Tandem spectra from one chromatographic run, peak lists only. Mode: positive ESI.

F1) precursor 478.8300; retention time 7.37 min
85.101  4.7
89.061  11.6
133.087  8.3
177.113  4.1
199.176  6.1
255.231  25.0
256.236  7.7
283.263  100.0
284.271  7.0

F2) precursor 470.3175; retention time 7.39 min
89.056  5.4
97.104  9.9
121.103  5.3
123.120  6.0
133.088  7.7
134.091  4.8
188.105  8.4
199.164  6.4
210.115  5.8
232.127  7.5
251.161  4.6
283.217  9.4
283.264  100.0
284.267  32.8
340.710  4.6
351.234  5.8
377.209  5.0
467.538  7.1

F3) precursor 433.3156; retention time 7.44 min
81.070  6.9
98.986  14.3
116.996  4.2
151.096  4.1
166.174  5.1
255.233  100.0
256.237  31.3
283.264  8.1
374.215  5.1
417.281  4.2

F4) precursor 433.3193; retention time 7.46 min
81.069  6.4
98.987  38.5
116.993  7.4
136.985  8.8
165.170  8.8
176.986  7.4
244.038  5.8
255.180  5.6
255.233  100.0
256.239  21.2
283.268  22.8
295.253  8.5
343.285  5.0
395.303  8.2
415.296  5.3

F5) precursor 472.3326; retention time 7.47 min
79.051  11.3
87.045  9.0
89.062  8.3
111.118  12.3
121.099  9.0
128.861  9.7
133.085  12.7
135.114  10.0
149.133  10.3
165.162  8.3
177.113  14.3
199.128  9.0
221.141  10.7
256.215  9.0
265.247  10.7
289.294  14.0
309.277  100.0
328.204  9.0
351.310  8.3
469.259  11.0
469.310  64.4
470.314  17.3

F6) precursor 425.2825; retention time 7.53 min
97.100  18.6
109.100  11.7
131.073  20.0
199.152  19.3
266.093  13.8
283.265  100.0
289.251  20.0
314.947  22.1
322.307  18.6
341.215  18.6
395.081  20.7
419.219  15.2

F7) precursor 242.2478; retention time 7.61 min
83.085  5.2
84.071  3.1
113.135  6.9
127.957  3.7
168.174  5.2
219.199  7.7
224.234  4.9
242.249  100.0

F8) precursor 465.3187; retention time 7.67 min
89.061  6.5
93.073  8.0
109.104  9.3
123.083  5.8
123.114  7.0
145.062  5.0
177.111  14.1
214.256  6.5
227.204  13.1
242.289  7.8
261.251  6.3
283.828  8.3
284.057  7.0
339.185  5.0
405.273  5.8
405.299  13.6
406.312  11.6
421.306  5.3
444.304  7.8
445.363  5.8
455.344  7.3
465.317  100.0

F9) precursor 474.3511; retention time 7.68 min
89.058  9.5
101.065  4.3
133.084  7.3
232.132  4.2
283.270  24.6
309.280  100.0
310.281  11.5
311.292  4.2
459.355  6.3
471.328  5.6

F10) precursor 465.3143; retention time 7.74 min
84.081  6.9
95.086  8.3
109.103  20.4
135.117  9.0
137.134  7.3
144.074  12.8
166.112  8.6
183.171  11.4
200.177  6.9
219.214  8.6
227.203  19.4
231.216  7.3
239.166  7.6
243.153  10.4
291.230  8.0
299.043  9.0
312.293  9.3
405.319  15.6
406.297  10.0
407.203  7.3
463.264  8.0
465.319  100.0

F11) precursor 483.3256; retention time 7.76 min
480.552  5.2
481.351  100.0
483.332  44.2

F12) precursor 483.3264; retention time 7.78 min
87.043  4.3
227.202  4.2
480.559  4.8
481.349  100.0
483.330  42.5

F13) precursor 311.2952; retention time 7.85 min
97.094  13.1
139.105  10.0
156.140  5.9
167.127  6.5
189.164  10.9
193.122  5.3
263.230  5.6
268.302  5.3
271.279  7.8
309.279  14.0
311.299  100.0

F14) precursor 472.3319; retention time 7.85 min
89.063  20.3
117.095  13.1
133.095  11.3
151.148  9.6
171.140  88.0
172.143  23.0
173.155  30.6
175.132  8.2
199.175  46.7
227.145  9.3
227.199  100.0
233.227  9.3
239.145  10.0
289.293  16.1
309.275  12.0
311.277  11.0
429.272  10.3
447.299  8.6
449.842  13.4
469.351  19.2
470.347  12.7
472.337  13.7

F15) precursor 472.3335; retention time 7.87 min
87.045  8.8
89.062  14.1
93.071  10.9
119.065  8.5
133.087  14.7
134.090  7.6
171.137  72.7
172.142  17.0
175.141  10.0
177.115  14.7
183.178  15.8
199.169  79.5
219.213  9.1
227.202  51.3
228.204  26.1
283.259  12.0
311.293  28.4
312.297  12.3
355.218  7.3
421.161  7.6
469.348  100.0
470.349  73.9

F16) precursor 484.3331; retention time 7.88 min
117.091  6.1
165.130  5.0
172.139  8.3
175.132  6.4
210.116  8.1
227.203  15.0
243.155  6.2
267.271  7.3
298.165  4.0
311.295  100.0
312.297  24.3
482.355  4.7

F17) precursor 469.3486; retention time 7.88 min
121.103  7.0
133.090  12.5
151.149  3.0
155.103  3.0
171.139  8.9
177.161  3.5
227.200  9.2
233.223  3.7
242.284  4.9
291.293  3.7
311.292  34.4
312.295  5.2
333.319  3.2
350.313  2.8
441.264  2.9
447.303  3.7
466.322  3.6
466.533  25.4
467.301  5.8
467.371  6.1
467.534  21.3
469.349  100.0

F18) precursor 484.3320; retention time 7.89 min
85.102  4.5
89.060  8.6
95.087  5.6
133.088  4.9
166.089  6.5
177.113  4.4
311.295  100.0
312.299  24.4

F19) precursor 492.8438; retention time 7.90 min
89.061  15.7
133.086  15.1
177.113  9.7
311.295  100.0
312.298  15.8

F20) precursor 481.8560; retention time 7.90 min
87.046  4.0
89.061  5.5
95.088  5.5
133.088  7.8
177.111  5.8
311.297  100.0
312.299  18.9
480.296  7.4

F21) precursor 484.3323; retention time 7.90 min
89.060  4.5
95.087  4.4
133.085  5.3
177.115  5.0
267.269  7.6
311.295  100.0
312.299  26.0

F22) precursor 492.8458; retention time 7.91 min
89.061  15.2
133.085  20.3
177.112  9.4
311.295  100.0
312.300  18.6

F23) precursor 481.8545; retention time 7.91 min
89.060  9.1
133.088  5.8
267.272  7.6
311.296  100.0
312.299  13.0

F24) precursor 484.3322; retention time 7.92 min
267.267  5.3
311.296  100.0
312.297  26.6
313.299  4.0

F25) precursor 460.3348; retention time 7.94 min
83.087  4.5
85.101  10.0
89.058  16.6
95.088  4.7
133.087  9.0
144.075  7.6
155.186  6.4
225.039  4.1
228.129  4.8
239.149  5.4
254.140  7.3
267.276  9.9
283.266  9.4
284.268  4.2
310.231  4.5
311.294  100.0
312.299  30.1
329.181  5.5
401.231  4.0
446.051  5.2
458.288  8.3
458.452  5.2

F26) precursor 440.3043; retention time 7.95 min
85.105  16.1
87.045  31.7
89.061  30.0
95.088  18.9
104.870  20.0
123.117  40.6
133.084  11.1
156.140  16.7
171.147  15.6
212.155  11.7
257.228  23.3
267.266  16.7
298.138  17.2
311.292  100.0
312.297  41.7
337.331  20.6
383.254  10.0
388.268  12.2
394.401  11.7
436.513  15.0
438.456  29.4
438.507  41.1

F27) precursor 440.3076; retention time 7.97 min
85.103  11.8
89.061  39.7
110.105  11.8
123.113  10.3
133.085  12.3
134.091  11.8
155.184  14.7
163.109  9.3
177.105  13.2
188.107  13.2
221.146  10.3
267.269  19.1
268.278  11.3
301.289  11.3
310.312  10.3
311.296  100.0
312.068  8.3
312.308  24.0
321.312  10.3
437.246  10.8
438.256  28.9
438.503  51.5

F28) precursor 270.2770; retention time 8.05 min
114.056  4.7
205.980  7.8
261.941  4.7
270.280  100.0

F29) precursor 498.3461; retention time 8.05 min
83.047  6.2
97.101  4.6
98.984  11.4
108.085  7.6
121.101  6.0
123.118  14.6
171.127  8.8
187.061  6.0
309.279  4.4
311.294  100.0
312.274  8.0
312.311  9.0
313.330  4.8
348.229  6.2
395.312  4.8
439.344  7.2
483.366  6.0
494.555  4.6
495.569  21.0
496.478  5.0

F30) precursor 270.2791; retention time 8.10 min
227.266  2.2
267.870  1.8
270.281  100.0

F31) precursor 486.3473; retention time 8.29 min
87.047  9.2
133.082  6.2
161.134  7.6
167.087  6.7
171.143  8.9
177.108  7.6
179.065  6.5
199.168  42.8
210.135  8.1
221.143  10.5
227.200  46.6
249.197  6.7
254.144  8.9
255.234  24.8
325.320  11.9
343.228  6.2
367.344  11.3
399.762  9.7
405.224  7.0
416.243  6.7
483.364  100.0
484.371  58.7

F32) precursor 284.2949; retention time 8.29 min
84.080  8.9
170.064  8.9
174.875  5.6
202.158  10.8
257.147  11.0
265.259  7.3
282.275  9.7
284.297  100.0

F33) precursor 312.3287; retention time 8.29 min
96.053  63.6
99.082  90.9
113.080  90.9
156.175  78.8
163.076  69.7
175.040  93.9
235.098  100.0
271.146  57.6
298.086  48.5

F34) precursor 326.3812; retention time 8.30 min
80.053  6.9
140.110  5.9
172.161  4.6
184.205  5.4
186.225  5.6
187.226  6.9
215.157  5.4
264.254  5.4
282.315  5.1
284.291  4.6
286.977  6.1
307.191  7.7
310.310  6.6
324.301  6.6
326.377  100.0

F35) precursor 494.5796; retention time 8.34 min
83.084  34.0
98.985  100.0
125.130  49.1
141.068  41.5
151.114  41.5
151.150  73.6
157.122  98.1
171.138  58.5
176.105  47.2
220.140  52.8
227.197  43.4
234.227  47.2
241.033  43.4
255.980  41.5
297.222  47.2
297.262  45.3
311.291  58.5
317.326  71.7
433.326  39.6
456.398  45.3
491.430  52.8
492.809  83.0

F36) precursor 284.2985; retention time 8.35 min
83.085  43.5
84.081  45.6
97.105  100.0
135.118  50.0
171.137  58.7
231.900  43.5
232.000  45.6
241.886  45.6
282.310  45.6

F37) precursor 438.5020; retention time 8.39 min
81.071  4.8
98.984  40.3
99.974  6.3
100.988  6.8
110.104  7.0
134.106  5.9
139.148  5.0
182.157  5.9
199.165  10.1
215.006  6.1
227.201  8.5
246.101  4.6
275.735  10.1
332.949  4.8
418.287  4.4
422.328  3.5
438.501  100.0

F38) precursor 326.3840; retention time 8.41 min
95.081  5.6
98.089  5.3
186.225  9.8
256.268  4.0
284.296  100.0
285.299  40.2
324.329  6.1
326.380  70.7

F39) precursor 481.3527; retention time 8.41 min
87.045  8.6
95.086  4.2
109.100  4.8
171.027  3.5
189.163  4.4
203.108  9.6
217.115  3.9
256.234  4.0
271.149  2.9
291.210  3.9
300.985  2.9
330.001  5.9
363.321  3.3
425.322  4.6
439.309  3.3
478.185  6.4
478.515  4.2
481.348  100.0

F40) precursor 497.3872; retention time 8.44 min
81.075  5.5
97.104  6.5
98.985  28.8
115.073  5.1
129.072  4.8
131.058  4.8
177.162  5.5
185.123  9.1
199.167  4.6
223.242  5.3
243.287  4.4
255.232  4.6
293.771  6.5
317.321  5.1
340.332  6.1
377.342  5.9
434.355  4.4
466.391  4.6
494.347  4.4
494.567  100.0
495.371  9.1
495.569  84.0

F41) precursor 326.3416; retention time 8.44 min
83.087  5.6
89.066  7.2
130.126  6.5
158.110  5.6
173.129  5.9
186.219  20.0
202.150  4.3
267.126  4.3
283.156  4.8
284.294  69.6
285.299  11.5
326.344  100.0

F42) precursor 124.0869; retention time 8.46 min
123.092  17.8
123.488  4.6
123.965  22.1
124.088  100.0
124.475  10.3
124.505  7.2

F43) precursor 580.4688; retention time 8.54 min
87.066  8.7
89.061  8.7
103.073  8.9
177.121  6.1
206.202  8.5
207.211  6.4
211.150  8.7
227.199  18.1
228.207  6.4
242.189  6.8
258.196  5.9
265.996  8.7
277.229  9.2
283.265  15.8
302.208  9.4
311.295  100.0
312.299  23.1
343.344  10.6
416.720  6.6
419.237  7.3
466.830  10.8
578.479  15.8

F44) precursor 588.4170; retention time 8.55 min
87.043  4.5
89.061  12.6
117.089  5.0
175.132  5.8
227.200  91.7
228.205  14.8
311.300  9.1
345.346  6.2
585.431  100.0
586.053  4.0
586.439  39.3

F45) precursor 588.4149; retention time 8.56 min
97.102  5.9
117.092  12.4
133.083  4.1
171.140  5.8
183.172  6.2
199.168  4.3
215.133  4.6
227.201  100.0
228.204  9.1
255.234  8.9
311.292  8.9
345.353  4.9
525.426  5.3
585.434  36.1
585.944  4.6
586.438  14.3

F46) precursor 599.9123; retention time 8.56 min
87.044  4.8
116.084  5.4
117.092  10.1
133.085  4.3
199.142  4.5
227.202  100.0
228.205  15.5
234.180  4.2
255.232  8.6

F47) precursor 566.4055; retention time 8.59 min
89.061  6.5
117.055  6.0
133.087  9.5
177.111  4.8
199.131  7.8
227.201  100.0
228.205  17.0
255.227  6.1
282.281  4.3
309.278  9.1
564.477  4.9

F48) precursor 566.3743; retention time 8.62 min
89.060  4.4
117.090  8.4
151.148  4.1
175.117  3.7
177.110  3.8
199.132  8.0
199.169  9.1
227.200  88.4
228.204  8.2
255.235  5.1
282.282  10.4
309.282  5.2
310.315  6.1
311.294  3.6
341.196  5.1
563.890  5.9
564.394  4.9
566.376  100.0

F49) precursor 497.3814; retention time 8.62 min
83.085  2.2
87.047  2.7
93.069  2.8
95.085  4.0
97.100  2.2
98.984  10.0
99.120  3.3
121.104  2.2
125.138  2.1
223.240  2.6
253.022  2.9
270.307  2.8
273.279  3.2
275.116  2.2
317.306  2.3
332.047  2.5
471.785  2.9
492.280  2.4
494.567  53.1
495.306  3.7
495.569  32.1
497.383  100.0

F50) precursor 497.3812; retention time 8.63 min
85.064  1.7
87.045  2.9
98.984  7.0
109.096  1.8
127.078  1.9
127.145  2.4
149.112  2.5
195.125  2.1
229.047  1.8
267.180  2.3
317.286  2.1
338.238  1.8
375.359  1.9
377.392  1.8
494.569  39.5
495.215  1.7
495.569  22.9
497.383  100.0

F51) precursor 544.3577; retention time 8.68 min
117.093  6.2
149.036  3.3
175.133  4.7
177.109  3.3
178.117  3.3
183.178  4.0
221.141  3.7
227.201  31.6
228.203  12.9
230.219  3.5
255.234  10.1
283.266  5.7
291.222  3.8
319.143  3.1
389.262  3.2
467.292  4.0
480.505  5.2
541.370  7.8
541.890  3.2
542.387  4.3
542.507  4.5
544.361  100.0

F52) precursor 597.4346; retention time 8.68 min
311.295  0.8
597.435  100.0

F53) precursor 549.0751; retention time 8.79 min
99.080  20.7
108.088  16.7
117.093  46.6
137.108  15.9
171.139  100.0
172.145  19.5
173.147  14.7
175.132  58.2
199.169  34.3
200.173  18.7
204.146  13.9
227.203  72.5
233.178  54.2
255.232  20.7
256.238  16.3
282.277  17.9
311.296  23.1
313.286  15.1
329.246  14.7
490.301  23.5
531.428  14.3
546.490  17.1

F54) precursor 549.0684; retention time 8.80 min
98.982  6.2
115.113  5.9
116.083  5.9
117.092  100.0
146.124  8.1
171.136  15.0
175.132  64.0
176.132  8.6
199.169  8.8
204.154  12.0
211.213  5.9
227.195  15.7
233.176  21.7
234.175  7.2
255.231  19.1
256.236  8.4
291.216  10.8
311.300  11.9
320.750  6.4
350.258  7.4
504.498  6.0
513.227  6.0

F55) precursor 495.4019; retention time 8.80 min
98.984  100.0
116.994  4.1
117.089  5.0
151.146  5.0
242.284  4.1
252.916  5.4
325.117  5.0
373.393  5.2
385.785  7.6
433.354  5.6
435.348  9.5
457.339  8.4
458.337  4.1
466.370  4.6
479.819  6.7
492.552  4.5
493.565  8.5

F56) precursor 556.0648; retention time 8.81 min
81.031  5.3
87.045  4.1
92.068  6.8
117.092  50.1
124.088  9.8
133.088  5.5
135.080  4.7
157.101  4.3
166.140  6.7
175.133  13.8
186.124  20.9
227.205  17.9
233.180  6.2
277.298  4.3
280.271  6.2
311.196  5.9
331.188  5.0
332.204  4.9
332.695  4.9
553.341  4.9
553.408  100.0
554.416  35.4

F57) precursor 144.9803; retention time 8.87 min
121.966  100.0
131.963  55.3
144.983  41.6

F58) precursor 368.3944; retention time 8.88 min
88.047  48.9
109.102  48.9
133.080  53.2
183.114  51.1
183.168  51.1
183.194  95.7
184.170  76.6
200.203  63.8
228.237  46.8
249.221  38.3
255.204  55.3
256.257  40.4
256.281  83.0
296.298  48.9
309.284  44.7
314.315  40.4
349.332  100.0
355.085  46.8
366.323  38.3
366.375  87.3

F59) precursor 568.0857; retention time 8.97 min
87.045  19.2
99.082  16.1
117.091  99.7
118.084  14.4
146.110  29.9
175.133  96.9
176.139  12.4
199.134  24.3
233.174  38.1
265.252  16.1
281.324  12.4
282.281  59.3
283.279  18.6
291.218  26.3
299.307  22.0
309.319  11.6
310.310  100.0
311.309  44.1
327.344  19.8
547.570  15.0
565.566  84.2
566.570  41.2

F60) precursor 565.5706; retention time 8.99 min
117.089  8.1
128.035  7.1
146.111  21.5
175.135  12.5
204.163  9.6
233.175  15.0
255.233  7.5
266.256  11.1
281.294  9.6
282.281  100.0
283.287  27.4
299.307  16.9
309.326  12.1
310.312  76.8
311.305  16.5
327.341  15.7
328.348  10.9
562.330  10.0
563.374  9.8
563.531  7.9
563.562  9.4
565.566  58.9

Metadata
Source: Homo sapiens
Acquired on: maXis impact HD
Method: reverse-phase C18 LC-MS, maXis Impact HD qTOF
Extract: 90% ethanol-water
Material: stool (fecal swab)
Data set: American Gut Phase 1 - Metabolomics
